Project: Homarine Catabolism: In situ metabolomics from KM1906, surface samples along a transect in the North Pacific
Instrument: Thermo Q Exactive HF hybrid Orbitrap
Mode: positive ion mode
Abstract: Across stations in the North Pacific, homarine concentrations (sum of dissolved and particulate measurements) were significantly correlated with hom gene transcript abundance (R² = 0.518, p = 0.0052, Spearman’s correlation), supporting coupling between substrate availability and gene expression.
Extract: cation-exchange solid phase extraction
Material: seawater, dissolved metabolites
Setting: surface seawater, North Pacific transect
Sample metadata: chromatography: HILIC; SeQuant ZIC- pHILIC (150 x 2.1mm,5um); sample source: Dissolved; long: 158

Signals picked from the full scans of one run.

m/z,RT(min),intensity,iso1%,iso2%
121.051,21.51,2.3e4,-,-
232.114,21.51,1.9e4,-,-
156.077,21.51,1.9e4,-,-
304.936,21.51,1.7e4,-,-
239.932,21.53,1.9e4,-,-
67.042,21.53,1.9e4,-,-
356.279,21.53,1.7e4,-,-
140.107,21.53,1.7e4,-,-
148.112,21.54,2.0e4,-,-
294.972,21.54,1.8e4,-,-
75.094,21.54,1.7e4,-,-
89.060,21.54,1.7e4,-,-
85.040,21.54,1.6e4,-,-
111.044,21.56,1.8e4,-,-
136.076,21.57,1.8e4,-,-
128.082,21.57,1.7e4,-,-
127.050,21.59,1.6e4,-,-
151.096,21.59,1.6e4,-,-
335.978,21.60,2.2e4,-,-
212.212,21.60,1.9e4,-,-
130.065,21.60,1.8e4,-,-
129.066,21.60,1.6e4,-,-
227.250,21.62,2.1e4,-,-
91.029,21.62,1.6e4,-,-
398.913,21.65,2.2e4,-,-
416.373,21.67,1.8e4,-,-
159.149,21.70,1.9e4,-,-
130.958,21.73,2.1e4,-,-
103.050,21.74,1.6e4,-,-
447.347,21.79,1.7e4,-,-
464.882,21.81,1.7e4,-,-
374.856,21.82,1.9e4,-,-
126.091,21.82,1.7e4,-,-
356.279,21.84,1.7e4,-,-
496.871,21.84,1.6e4,-,-
313.996,21.84,1.6e4,-,-
198.944,21.85,1.9e4,-,-
234.185,21.85,1.9e4,-,-
294.972,21.87,1.7e4,-,-
335.978,21.88,1.9e4,-,-
